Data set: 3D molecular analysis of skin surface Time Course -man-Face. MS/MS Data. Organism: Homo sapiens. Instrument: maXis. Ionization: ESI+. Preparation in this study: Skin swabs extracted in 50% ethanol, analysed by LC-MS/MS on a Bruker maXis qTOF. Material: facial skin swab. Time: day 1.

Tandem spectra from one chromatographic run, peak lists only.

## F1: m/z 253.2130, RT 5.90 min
93.070(60)
115.075(59)
119.084(56)
135.115(81)
173.130(59)
183.173(54)
189.120(66)
210.080(56)
235.204(100)
237.188(58)

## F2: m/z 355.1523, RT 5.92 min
117.969(2)
142.939(2)
181.212(2)
295.283(1)
313.184(7)
323.251(1)
331.193(2)
332.208(1)
353.227(2)
355.152(100)

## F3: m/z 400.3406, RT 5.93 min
99.038(35)
114.105(34)
121.100(35)
137.945(43)
230.986(40)
379.344(36)
381.250(36)
398.326(70)
398.365(58)
400.341(100)

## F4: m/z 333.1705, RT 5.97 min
91.067(9)
107.053(9)
233.095(10)
253.213(100)
254.217(37)
269.781(9)
276.021(12)
291.159(11)
313.179(11)
331.189(26)

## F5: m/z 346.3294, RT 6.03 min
149.998(8)
276.090(14)
280.190(7)
290.141(11)
310.333(12)
327.076(12)
328.323(11)
330.343(7)
344.248(7)
346.332(100)

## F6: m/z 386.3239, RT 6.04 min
114.095(13)
207.174(10)
223.137(11)
254.121(10)
289.169(9)
329.266(10)
349.057(11)
349.128(12)
367.121(11)
386.326(100)

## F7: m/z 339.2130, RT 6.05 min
111.115(85)
136.921(71)
293.244(100)
296.296(69)
297.273(76)
319.270(67)
337.110(91)
337.175(87)
337.200(69)
337.222(64)

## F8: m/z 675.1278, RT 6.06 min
107.965(49)
253.157(57)
262.795(51)
305.200(65)
349.058(96)
350.059(59)
430.233(62)
605.545(61)
672.943(56)
673.312(100)

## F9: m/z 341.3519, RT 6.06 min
219.145(15)
240.232(16)
241.041(17)
281.200(17)
296.296(26)
322.264(17)
327.081(36)
327.235(15)
339.154(39)
341.350(100)

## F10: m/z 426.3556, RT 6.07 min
99.040(12)
177.091(10)
195.111(12)
339.158(11)
342.907(15)
357.147(28)
359.134(10)
363.238(12)
364.236(11)
426.360(100)

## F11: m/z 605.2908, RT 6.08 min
142.939(8)
195.061(13)
239.086(13)
265.100(11)
399.177(14)
485.339(18)
486.223(8)
486.344(14)
499.736(7)
605.295(100)

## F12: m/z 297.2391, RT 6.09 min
126.107(36)
183.130(27)
223.203(25)
234.048(23)
257.154(27)
267.192(21)
277.216(20)
286.054(31)
295.226(43)
297.239(100)

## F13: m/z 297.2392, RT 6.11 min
74.918(13)
97.010(13)
115.090(15)
175.097(14)
197.093(18)
234.027(16)
260.137(17)
275.169(18)
295.220(13)
297.240(100)

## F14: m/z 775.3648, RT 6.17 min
142.939(17)
310.080(13)
341.270(30)
399.180(100)
400.186(39)
421.225(34)
422.221(18)
497.748(11)
679.454(11)
775.365(64)

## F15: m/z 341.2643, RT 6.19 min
100.055(19)
163.076(41)
208.063(19)
225.140(16)
258.294(21)
299.163(100)
300.172(18)
339.156(16)
339.336(16)
341.268(41)

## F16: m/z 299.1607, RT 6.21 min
123.117(23)
191.179(48)
199.068(21)
209.192(36)
227.198(26)
263.221(20)
283.230(33)
283.267(22)
297.240(23)
299.158(100)

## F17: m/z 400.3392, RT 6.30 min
276.189(5)
279.850(4)
283.264(17)
319.289(10)
334.315(4)
341.263(5)
364.320(4)
383.713(5)
398.214(5)
400.341(100)

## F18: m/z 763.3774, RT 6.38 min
136.973(19)
146.982(43)
274.991(21)
321.150(20)
365.134(27)
421.233(100)
422.238(62)
533.258(19)
760.439(22)
761.416(20)

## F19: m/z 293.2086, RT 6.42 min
131.013(15)
175.155(21)
195.139(15)
203.155(21)
238.880(23)
241.205(23)
277.219(34)
278.211(17)
291.216(17)
293.206(100)

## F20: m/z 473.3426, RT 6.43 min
115.969(18)
131.090(19)
143.105(20)
144.107(19)
387.140(18)
407.142(19)
410.202(18)
439.271(26)
439.797(21)
473.341(100)

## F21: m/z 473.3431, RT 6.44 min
181.065(10)
187.116(10)
233.181(9)
236.107(9)
237.158(11)
288.269(11)
407.143(17)
412.366(8)
468.486(9)
473.345(100)

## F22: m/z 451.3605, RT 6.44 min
91.074(26)
177.114(30)
210.037(23)
221.132(26)
235.133(21)
297.245(20)
336.137(21)
403.214(23)
417.278(21)
451.363(100)

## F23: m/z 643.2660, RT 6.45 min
123.081(7)
335.124(11)
455.339(20)
457.276(8)
495.324(12)
568.535(8)
575.284(100)
576.288(57)
577.291(18)
643.258(8)

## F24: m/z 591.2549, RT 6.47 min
207.002(8)
297.115(9)
459.151(10)
495.389(16)
496.386(11)
512.410(17)
513.419(9)
514.414(11)
523.221(9)
591.260(100)

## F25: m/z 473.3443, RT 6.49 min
241.196(5)
306.161(6)
315.745(5)
339.155(5)
343.224(6)
343.324(5)
389.309(6)
465.751(5)
470.371(5)
473.342(100)

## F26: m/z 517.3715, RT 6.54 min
143.105(14)
221.144(16)
229.123(16)
255.007(17)
258.160(15)
291.179(15)
503.279(16)
512.253(16)
515.357(39)
517.372(100)

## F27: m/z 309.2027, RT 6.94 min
106.845(4)
107.086(5)
131.919(4)
136.979(4)
197.149(5)
221.151(5)
290.209(5)
291.273(5)
291.893(5)
309.203(100)

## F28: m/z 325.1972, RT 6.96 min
126.122(12)
191.197(14)
238.078(12)
244.720(15)
247.120(12)
268.201(11)
269.137(14)
301.671(12)
323.260(22)
325.199(100)

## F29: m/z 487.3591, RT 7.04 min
133.105(6)
211.201(6)
217.128(6)
223.114(6)
383.367(6)
427.207(10)
453.157(6)
484.280(9)
485.345(6)
487.358(100)

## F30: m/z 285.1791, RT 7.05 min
110.886(15)
164.152(22)
206.196(12)
224.212(13)
225.223(15)
238.066(14)
257.971(13)
264.317(17)
283.226(14)
285.180(100)
